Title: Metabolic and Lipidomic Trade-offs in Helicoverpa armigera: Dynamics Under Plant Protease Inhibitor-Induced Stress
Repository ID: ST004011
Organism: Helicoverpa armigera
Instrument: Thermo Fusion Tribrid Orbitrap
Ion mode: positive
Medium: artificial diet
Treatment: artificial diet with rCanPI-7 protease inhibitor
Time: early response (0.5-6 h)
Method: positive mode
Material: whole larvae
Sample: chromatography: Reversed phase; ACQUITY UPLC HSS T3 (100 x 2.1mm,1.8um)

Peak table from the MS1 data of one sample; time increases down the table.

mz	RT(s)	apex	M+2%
360.308	80	1.5e5	-
723.417	80	1.4e5	-
669.427	80	1.2e5	-
272.293	80	8.2e4	-
424.243	80	7.2e4	-
243.209	80	6.3e4	-
566.246	80	6.1e4	-
386.324	80	6.0e4	-
783.506	80	4.8e4	-
649.462	82	3.9e5	-
307.225	82	3.8e5	-
671.443	82	3.8e5	-
322.272	82	2.8e5	-
542.246	82	2.8e5	-
261.220	82	2.7e5	-
252.231	82	1.9e5	-
330.298	82	1.8e5	-
259.204	82	1.8e5	-
347.217	82	1.6e5	-
651.478	82	1.6e5	-
362.264	82	1.6e5	-
325.235	82	1.5e5	-
663.287	82	1.3e5	-
687.417	82	1.3e5	-
450.288	82	1.2e5	-
375.188	82	1.1e5	-
338.267	82	9.7e4	-
710.347	82	9.1e4	-
339.287	82	8.7e4	-
564.227	82	8.4e4	-
689.433	82	7.4e4	-
414.234	82	7.2e4	-
612.501	82	6.7e4	-
685.401	82	6.6e4	-
781.490	82	6.3e4	-
377.239	82	6.3e4	-
488.272	82	5.8e4	-
241.193	82	4.5e4	-
516.305	84	5.3e5	8
673.459	84	3.7e5	-
355.257	84	3.2e5	-
409.278	84	2.8e5	-
260.257	84	2.2e5	-
400.340	84	1.0e5	-
363.191	84	8.9e4	-
985.687	84	6.8e4	-
371.196	84	6.8e4	-
429.259	84	6.0e4	-
538.287	84	5.3e4	-
297.232	84	4.8e4	-
953.492	84	4.7e4	-
304.298	85	4.7e5	-
413.285	85	2.0e5	-
507.269	85	1.3e5	-
504.305	85	1.2e5	-
332.277	85	1.1e5	-
454.290	85	1.1e5	-
442.220	85	1.1e5	-
427.201	85	1.0e5	-
474.259	85	9.6e4	-
373.292	85	6.8e4	-
327.076	85	6.3e4	-
438.268	85	5.8e4	-
489.258	85	5.1e4	-
378.238	85	4.8e4	-
359.214	87	3.7e5	-
358.293	87	2.9e5	-
376.340	87	2.6e5	-
365.227	87	2.1e5	-
370.293	87	1.3e5	-
344.314	87	7.8e4	-
357.272	87	7.4e4	-
495.189	87	6.9e4	-
421.185	87	5.1e4	-
733.482	87	4.9e4	-
695.441	87	4.5e4	-
343.257	89	1.6e5	-
360.272	89	6.9e4	-
571.284	89	6.7e4	-
407.217	91	3.6e5	-
409.232	91	3.1e5	-
514.287	91	2.8e5	-
560.329	91	1.5e5	-
592.321	91	1.0e5	-
539.237	91	9.7e4	-
414.319	91	9.2e4	-
530.261	91	7.4e4	-
532.300	91	6.0e4	-
553.274	91	5.0e4	-
391.243	93	8.4e5	-
393.258	93	6.7e5	-
446.251	93	1.0e5	-
342.298	93	1.0e5	-
496.300	93	7.8e4	-
300.324	93	4.8e4	-
351.251	94	7.0e5	-
396.308	94	4.7e5	-
390.355	94	4.1e5	-
496.264	94	4.1e5	-
368.311	94	2.1e5	-
450.259	94	1.8e5	-
294.213	94	1.7e5	-
304.282	94	8.6e4	-
356.277	94	7.0e4	-
312.223	94	6.4e4	-
288.920	94	6.3e4	-
365.206	94	5.7e4	-
413.298	94	5.5e4	-
698.537	94	5.4e4	-
283.225	94	4.9e4	-
267.194	94	4.6e4	-
322.293	94	4.6e4	-
619.282	96	1.2e6	-
302.295	96	1.0e6	-
333.201	96	5.3e5	-
641.264	96	4.2e5	-
324.285	96	2.1e5	-
442.350	96	1.9e5	-
470.345	96	9.0e4	-
429.330	96	5.8e4	-
303.302	98	5.3e5	-
409.303	98	5.1e5	-
1140.554	98	1.5e5	-
281.246	98	1.4e5	-
403.254	98	1.2e5	-
305.311	98	9.6e4	-
467.298	98	7.1e4	-
635.256	98	7.0e4	-
544.261	100	1.2e6	-
614.326	100	1.2e6	12
302.293	100	9.3e5	-
852.532	100	5.2e5	-
302.318	100	5.2e5	-
564.302	100	3.6e5	-
465.270	100	3.2e5	-
410.287	100	2.6e5	-
381.272	100	2.5e5	-
850.516	100	2.3e5	-
834.521	100	2.3e5	-
440.334	100	2.0e5	-
302.281	100	1.9e5	-
302.326	100	1.6e5	-
371.196	100	1.4e5	-
303.867	100	1.2e5	-
300.751	100	1.2e5	-
560.235	100	9.7e4	-
518.247	100	9.2e4	-
1065.534	100	7.1e4	-
546.280	100	6.6e4	-
342.261	100	5.4e4	-
546.267	100	5.3e4	-
500.274	102	1.0e6	-
302.314	102	8.2e5	-
519.301	102	4.9e5	-
306.277	102	4.8e5	-
1057.617	102	4.4e5	34
500.310	102	4.3e5	-
1043.552	102	4.0e5	26
1118.572	102	3.7e5	30
302.320	102	2.1e5	-
521.837	102	2.0e5	-
514.841	102	1.8e5	-
288.251	102	1.7e5	-
1094.550	102	1.7e5	-
1136.595	102	1.5e5	-
349.319	102	1.4e5	-
561.278	102	1.3e5	-
299.256	102	1.2e5	-
1037.552	102	1.1e5	-
202.076	102	1.1e5	-
832.505	102	1.1e5	-
848.558	102	9.7e4	-
420.241	102	8.0e4	-
397.256	102	7.5e4	-
274.268	102	7.5e4	-
842.513	102	7.4e4	-
249.168	102	4.9e4	-
836.537	103	1.2e6	12
1015.570	103	9.5e5	29
1072.567	103	5.6e5	17
518.351	103	5.2e5	-
1039.594	103	3.8e5	-
1019.529	103	3.0e5	-
458.263	103	2.4e5	-
514.230	103	2.2e5	-
355.282	103	9.1e4	-
862.539	103	8.6e4	-
699.342	103	7.1e4	-
309.204	103	6.4e4	-
272.293	105	6.2e5	-
476.294	105	3.3e5	-
973.523	105	2.5e5	-
775.592	105	1.8e5	-
768.500	105	1.5e5	-
1114.614	105	1.1e5	-
872.536	105	1.1e5	-
263.235	105	8.1e4	-
533.337	105	7.6e4	-
476.243	105	7.6e4	-
995.504	105	7.2e4	-
